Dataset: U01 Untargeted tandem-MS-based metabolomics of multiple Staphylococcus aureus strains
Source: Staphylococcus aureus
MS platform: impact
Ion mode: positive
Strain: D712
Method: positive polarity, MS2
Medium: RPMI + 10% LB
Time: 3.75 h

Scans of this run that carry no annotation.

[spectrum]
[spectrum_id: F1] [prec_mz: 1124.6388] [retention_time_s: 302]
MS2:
> 342.1819[16]
> 344.1833[15]
> 455.2647[15]
> 472.2389[12]
> 472.2841[7]
> 583.3260[46]
> 584.3285[14]
> 653.4023[8]
> 781.4589[50]
> 782.4585[23]
> 926.4955[100]
> 927.4973[50]
> 928.4957[13]
> 1124.6273[83]

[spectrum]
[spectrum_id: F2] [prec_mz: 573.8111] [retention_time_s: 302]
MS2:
> 171.1498[91]
> 199.1092[57]
> 199.1414[48]
> 217.1342[67]
> 227.1035[59]
> 245.1294[67]
> 342.1830[44]
> 344.1797[61]
> 358.2130[31]
> 426.2155[41]
> 455.2655[100]
> 472.2911[29]
> 474.7458[98]
> 475.2440[69]

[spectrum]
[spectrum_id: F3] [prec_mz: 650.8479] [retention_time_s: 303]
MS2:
> 120.0809[7]
> 155.0826[15]
> 173.1293[23]
> 183.1492[11]
> 201.1241[40]
> 213.0866[12]
> 230.1132[100]
> 231.1161[14]
> 252.1388[8]
> 300.1969[18]
> 337.2224[30]
> 338.2278[12]
> 365.2219[19]
> 594.3436[11]

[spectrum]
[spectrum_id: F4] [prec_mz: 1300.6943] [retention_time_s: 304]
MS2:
> 261.1300[11]
> 300.1899[15]
> 337.2164[11]
> 365.2231[25]
> 440.2561[13]
> 594.3303[100]
> 595.3302[28]
> 609.3411[12]
> 838.4532[37]
> 839.4380[14]
> 1001.5207[12]
> 1071.6405[9]
> 1072.5706[8]
> 1300.6929[67]

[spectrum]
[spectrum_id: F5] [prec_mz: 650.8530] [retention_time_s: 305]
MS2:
> 173.1265[19]
> 183.1484[18]
> 201.1225[56]
> 202.1230[14]
> 213.0847[38]
> 217.1323[21]
> 230.0759[12]
> 230.1130[100]
> 231.1161[13]
> 245.1310[15]
> 252.1306[17]
> 300.1856[17]
> 337.2250[29]
> 365.2178[23]

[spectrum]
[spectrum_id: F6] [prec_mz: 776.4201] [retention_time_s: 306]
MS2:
> 230.1163[35]
> 244.1312[15]
> 245.1140[100]
> 246.1178[17]
> 296.1993[22]
> 331.1594[15]
> 428.2160[19]
> 430.2355[14]
> 472.2965[13]
> 583.3298[24]
> 584.3284[19]
> 707.4040[13]
> 725.3570[12]
> 725.4454[14]

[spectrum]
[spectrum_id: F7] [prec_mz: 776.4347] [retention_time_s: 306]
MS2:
> 197.1293[14]
> 229.1510[9]
> 230.1129[15]
> 245.1110[100]
> 296.1963[22]
> 331.1681[10]
> 342.1908[10]
> 428.2068[12]
> 455.2572[18]
> 472.2983[8]
> 583.3246[22]
> 584.3174[11]
> 707.3991[9]
> 725.4232[21]

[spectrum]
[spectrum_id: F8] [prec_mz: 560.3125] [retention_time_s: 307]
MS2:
> 120.0790[48]
> 171.1460[98]
> 199.1055[64]
> 217.1272[61]
> 227.0938[68]
> 229.1183[58]
> 245.1246[77]
> 326.1672[36]
> 342.1877[66]
> 344.1796[100]
> 358.2001[58]
> 427.2680[46]
> 455.2669[99]
> 472.2872[67]

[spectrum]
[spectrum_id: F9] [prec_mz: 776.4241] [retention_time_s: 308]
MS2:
> 230.1096[18]
> 245.1134[100]
> 246.1132[11]
> 296.1969[13]
> 331.1613[16]
> 342.1784[11]
> 395.2629[10]
> 428.2049[19]
> 455.2615[14]
> 583.3196[28]
> 584.3264[15]
> 707.4230[15]
> 725.4164[12]
> 726.4260[12]

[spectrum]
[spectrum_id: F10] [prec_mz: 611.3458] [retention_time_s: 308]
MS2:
> 120.0797[11]
> 169.1317[17]
> 197.1277[42]
> 217.1359[14]
> 245.1110[100]
> 246.1101[14]
> 296.1948[32]
> 342.1834[17]
> 355.1582[11]
> 455.2636[17]
> 472.2953[14]
> 492.3134[9]
> 583.3234[29]
> 584.3250[11]

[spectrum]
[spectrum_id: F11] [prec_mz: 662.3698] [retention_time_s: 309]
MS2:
> 197.1305[7]
> 217.1319[8]
> 245.1121[100]
> 246.1148[16]
> 297.1880[7]
> 298.1736[11]
> 342.1811[20]
> 397.2433[20]
> 427.2728[9]
> 455.2569[13]
> 472.2872[7]
> 496.3120[10]
> 583.3292[18]
> 584.3265[7]

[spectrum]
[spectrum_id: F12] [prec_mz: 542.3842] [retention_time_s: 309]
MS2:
> 86.0929[20]
> 157.1333[65]
> 158.1323[16]
> 185.1270[100]
> 186.1344[19]
> 199.1800[23]
> 227.1722[25]
> 229.1531[14]
> 245.1842[18]
> 253.1925[9]
> 298.2112[36]
> 299.2137[20]
> 411.2803[7]
> 412.2965[7]
